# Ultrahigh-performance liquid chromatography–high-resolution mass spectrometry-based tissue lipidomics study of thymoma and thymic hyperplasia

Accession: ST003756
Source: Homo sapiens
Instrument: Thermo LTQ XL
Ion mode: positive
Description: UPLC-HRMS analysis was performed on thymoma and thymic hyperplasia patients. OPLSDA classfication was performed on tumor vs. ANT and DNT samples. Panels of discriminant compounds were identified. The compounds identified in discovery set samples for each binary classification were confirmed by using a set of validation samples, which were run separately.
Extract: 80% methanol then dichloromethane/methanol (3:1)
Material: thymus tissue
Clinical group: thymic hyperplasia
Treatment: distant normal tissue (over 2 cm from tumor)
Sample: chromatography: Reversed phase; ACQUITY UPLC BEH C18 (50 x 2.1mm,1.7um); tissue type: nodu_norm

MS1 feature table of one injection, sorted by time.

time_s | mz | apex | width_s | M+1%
839 | 107.352 | 3.2e3 | 87 | -
839 | 352.321 | 2.7e3 | 14 | -
840 | 457.436 | 4.4e4 | 206 | -
840 | 790.677 | 9.3e3 | 16 | -
840 | 384.324 | 6.3e3 | 23 | -
840 | 383.336 | 4.7e3 | 16 | -
840 | 200.146 | 4.0e3 | 15 | -
840 | 384.383 | 3.8e3 | 30 | -
840 | 384.309 | 3.7e3 | 10 | -
840 | 429.360 | 3.4e3 | 7 | -
840 | 816.706 | 3.2e3 | 11 | -
840 | 265.144 | 3.2e3 | 9 | -
840 | 354.336 | 2.8e3 | 15 | -
841 | 816.646 | 1.9e4 | 15 | 45
841 | 800.659 | 1.6e4 | 9 | 50
841 | 359.371 | 8.0e3 | 25 | -
841 | 839.698 | 7.2e3 | 15 | 67
841 | 633.505 | 6.6e3 | 8 | 41
841 | 488.393 | 5.2e3 | 50 | -
841 | 428.384 | 3.8e3 | 29 | -
841 | 429.447 | 3.1e3 | 22 | -
841 | 782.649 | 2.9e3 | 22 | -
841 | 458.403 | 2.9e3 | 7 | -
842 | 767.686 | 1.6e4 | 19 | -
842 | 172.153 | 4.4e3 | 6 | -
842 | 455.420 | 2.9e3 | 54 | -
842 | 785.650 | 2.8e3 | 5 | -
842 | 385.366 | 2.7e3 | 8 | -
843 | 665.654 | 6.7e3 | 11 | -
843 | 385.343 | 6.0e3 | 15 | -
843 | 413.381 | 4.3e3 | 80 | -
843 | 284.331 | 4.2e3 | 22 | -
843 | 696.614 | 3.5e3 | 9 | -
843 | 664.586 | 3.4e3 | 16 | -
843 | 408.336 | 3.1e3 | 23 | -
843 | 334.112 | 3.0e3 | 27 | -
843 | 231.971 | 2.7e3 | 11 | -
843 | 784.643 | 2.7e3 | 12 | -
844 | 659.521 | 3.0e4 | 8 | 32
844 | 675.495 | 2.2e4 | 9 | 36
844 | 429.373 | 7.5e3 | 40 | -
844 | 756.607 | 5.1e3 | 13 | -
844 | 1042.860 | 4.8e3 | 9 | 85
844 | 429.436 | 4.7e3 | 9 | -
844 | 602.584 | 4.6e3 | 5 | -
844 | 800.564 | 3.6e3 | 10 | -
844 | 813.720 | 3.1e3 | 15 | -
845 | 729.561 | 3.1e3 | 28 | -
845 | 922.291 | 2.9e3 | 25 | -
846 | 331.340 | 3.8e3 | 44 | -
846 | 384.316 | 3.6e3 | 34 | -
846 | 294.982 | 2.7e3 | 56 | -
847 | 429.367 | 6.2e3 | 11 | -
847 | 444.423 | 2.8e3 | 83 | -
848 | 746.578 | 4.0e3 | 12 | -
848 | 274.018 | 2.8e3 | 46 | -
849 | 434.323 | 5.3e3 | 18 | -
849 | 835.664 | 4.0e3 | 33 | -
849 | 296.186 | 3.2e3 | 43 | -
849 | 425.373 | 3.0e3 | 27 | -
850 | 924.742 | 1.3e4 | 5 | 68
850 | 676.679 | 4.1e3 | 24 | -
850 | 209.154 | 3.0e3 | 33 | -
851 | 384.360 | 2.4e4 | 21 | 26
851 | 429.419 | 1.8e4 | 22 | 26
851 | 896.712 | 1.5e4 | 7 | 60
851 | 198.271 | 9.8e3 | 10 | -
851 | 368.425 | 8.2e3 | 32 | -
851 | 200.136 | 6.0e3 | 6 | -
851 | 892.886 | 3.7e3 | 8 | -
851 | 817.665 | 3.7e3 | 20 | -
851 | 428.391 | 3.6e3 | 59 | -
851 | 813.730 | 3.3e3 | 9 | -
851 | 380.316 | 3.0e3 | 31 | -
852 | 731.595 | 6.2e3 | 18 | -
852 | 187.047 | 3.1e3 | 11 | -
852 | 151.061 | 2.8e3 | 37 | -
853 | 338.324 | 7.8e3 | 4 | -
853 | 339.333 | 4.2e3 | 16 | -
853 | 111.055 | 3.0e3 | 12 | -
853 | 740.639 | 2.8e3 | 8 | -
853 | 384.377 | 2.8e3 | 7 | -
854 | 810.680 | 1.2e4 | 7 | 44
854 | 338.333 | 8.2e3 | 25 | -
854 | 680.554 | 7.1e3 | 11 | -
854 | 891.883 | 6.5e3 | 8 | -
855 | 170.148 | 3.2e3 | 6 | -
856 | 198.269 | 1.2e4 | 27 | -
856 | 1068.877 | 7.7e3 | 9 | 89
856 | 429.384 | 7.6e3 | 8 | -
856 | 683.588 | 7.1e3 | 8 | -
856 | 1046.895 | 4.8e3 | 11 | -
856 | 800.614 | 4.6e3 | 25 | -
856 | 782.605 | 4.0e3 | 18 | 67
856 | 724.607 | 4.0e3 | 29 | -
856 | 575.482 | 3.9e3 | 17 | -
856 | 723.632 | 3.5e3 | 8 | -
856 | 698.253 | 2.9e3 | 25 | -
857 | 800.555 | 4.5e3 | 25 | -
857 | 384.311 | 3.2e3 | 11 | -
857 | 618.313 | 2.8e3 | 9 | -
858 | 784.665 | 2.2e4 | 8 | 39
858 | 774.599 | 9.1e3 | 12 | 49
858 | 660.638 | 5.0e3 | 31 | -
858 | 1094.892 | 4.6e3 | 7 | -
858 | 808.621 | 3.2e3 | 14 | -
858 | 748.641 | 3.1e3 | 6 | -
859 | 711.553 | 3.4e4 | 8 | 41
859 | 727.527 | 2.8e4 | 8 | 41
859 | 593.597 | 7.2e3 | 11 | 40
859 | 774.611 | 6.3e3 | 9 | -
859 | 781.637 | 4.2e3 | 32 | -
859 | 842.662 | 3.9e3 | 21 | -
859 | 133.105 | 3.6e3 | 32 | -
859 | 186.149 | 3.2e3 | 19 | -
860 | 384.365 | 1.0e4 | 7 | -
860 | 638.655 | 6.3e3 | 8 | -
860 | 750.622 | 4.2e3 | 32 | -
860 | 265.144 | 3.9e3 | 19 | -
860 | 824.615 | 3.8e3 | 11 | -
860 | 793.673 | 3.2e3 | 14 | -
860 | 748.620 | 2.9e3 | 10 | -
861 | 675.675 | 9.3e3 | 26 | -
861 | 680.611 | 6.1e3 | 13 | -
861 | 516.425 | 3.7e3 | 46 | -
861 | 808.665 | 2.9e3 | 8 | -
862 | 815.700 | 2.6e4 | 10 | 51
862 | 198.271 | 1.3e4 | 11 | -
862 | 385.339 | 6.6e3 | 12 | -
862 | 494.564 | 6.0e3 | 41 | -
862 | 726.623 | 5.9e3 | 13 | 33
862 | 119.089 | 3.8e3 | 56 | -
862 | 284.332 | 3.8e3 | 27 | -
862 | 779.658 | 3.0e3 | 18 | -
862 | 315.475 | 3.0e3 | 6 | -
862 | 393.291 | 3.0e3 | 23 | -
863 | 225.149 | 4.2e3 | 23 | -
864 | 732.613 | 3.0e4 | 15 | 55
864 | 760.643 | 1.7e4 | 24 | 59
864 | 238.095 | 1.0e4 | 115 | -
864 | 736.646 | 5.6e3 | 5 | -
864 | 355.368 | 3.7e3 | 23 | -
864 | 158.118 | 3.3e3 | 23 | -
864 | 209.097 | 3.1e3 | 41 | -
864 | 431.383 | 2.7e3 | 11 | -
865 | 789.683 | 2.5e4 | 9 | 46
865 | 429.367 | 4.3e3 | 16 | -
865 | 171.067 | 3.8e3 | 38 | -
866 | 832.239 | 4.5e4 | 7 | 81
866 | 827.698 | 1.2e4 | 17 | 59
866 | 666.639 | 9.2e3 | 8 | 47
866 | 780.679 | 5.5e3 | 6 | -
866 | 339.336 | 5.0e3 | 9 | -
866 | 161.071 | 4.9e3 | 29 | -
866 | 788.629 | 4.7e3 | 14 | -
866 | 876.682 | 2.8e3 | 7 | -
867 | 384.363 | 1.2e4 | 17 | -
867 | 312.017 | 5.7e3 | 45 | -
867 | 827.711 | 4.8e3 | 7 | -
867 | 756.611 | 4.1e3 | 13 | -
867 | 760.586 | 3.0e3 | 54 | -
868 | 384.319 | 4.0e3 | 29 | -
868 | 197.027 | 3.7e3 | 8 | -
868 | 640.622 | 3.6e3 | 5 | -
868 | 698.591 | 3.4e3 | 16 | -
869 | 384.339 | 1.7e4 | 9 | -
869 | 608.596 | 7.6e3 | 8 | -
869 | 384.935 | 4.9e3 | 58 | -
869 | 710.529 | 3.6e3 | 23 | -
870 | 200.142 | 8.7e3 | 40 | -
870 | 814.669 | 6.8e3 | 8 | 81
870 | 740.639 | 4.5e3 | 55 | -
871 | 384.375 | 4.5e3 | 25 | -
871 | 597.601 | 3.1e3 | 7 | -
871 | 272.222 | 2.9e3 | 8 | -
872 | 833.709 | 1.9e4 | 14 | -
872 | 904.758 | 1.2e4 | 20 | 51
872 | 198.274 | 1.1e4 | 6 | -
872 | 878.743 | 3.3e3 | 22 | -
872 | 181.102 | 3.3e3 | 12 | -
873 | 634.613 | 3.9e4 | 8 | 38
873 | 223.149 | 1.3e4 | 99 | -
873 | 668.581 | 1.2e4 | 8 | 60
873 | 696.612 | 8.1e3 | 9 | 50
873 | 151.061 | 3.1e3 | 12 | -
873 | 430.424 | 2.8e3 | 10 | -
874 | 878.698 | 1.6e4 | 12 | 84
874 | 722.628 | 9.9e3 | 15 | 48
874 | 384.328 | 7.3e3 | 21 | -
874 | 117.138 | 4.0e3 | 25 | -
874 | 610.623 | 3.9e3 | 46 | -
874 | 174.055 | 3.4e3 | 12 | -
874 | 930.792 | 3.3e3 | 5 | -
874 | 139.050 | 3.3e3 | 20 | -
874 | 218.061 | 2.7e3 | 7 | -
875 | 794.686 | 7.7e3 | 21 | 62
875 | 695.599 | 7.4e3 | 12 | -
875 | 176.107 | 4.5e3 | 28 | -
875 | 429.368 | 4.3e3 | 13 | -
875 | 876.729 | 3.6e3 | 16 | -
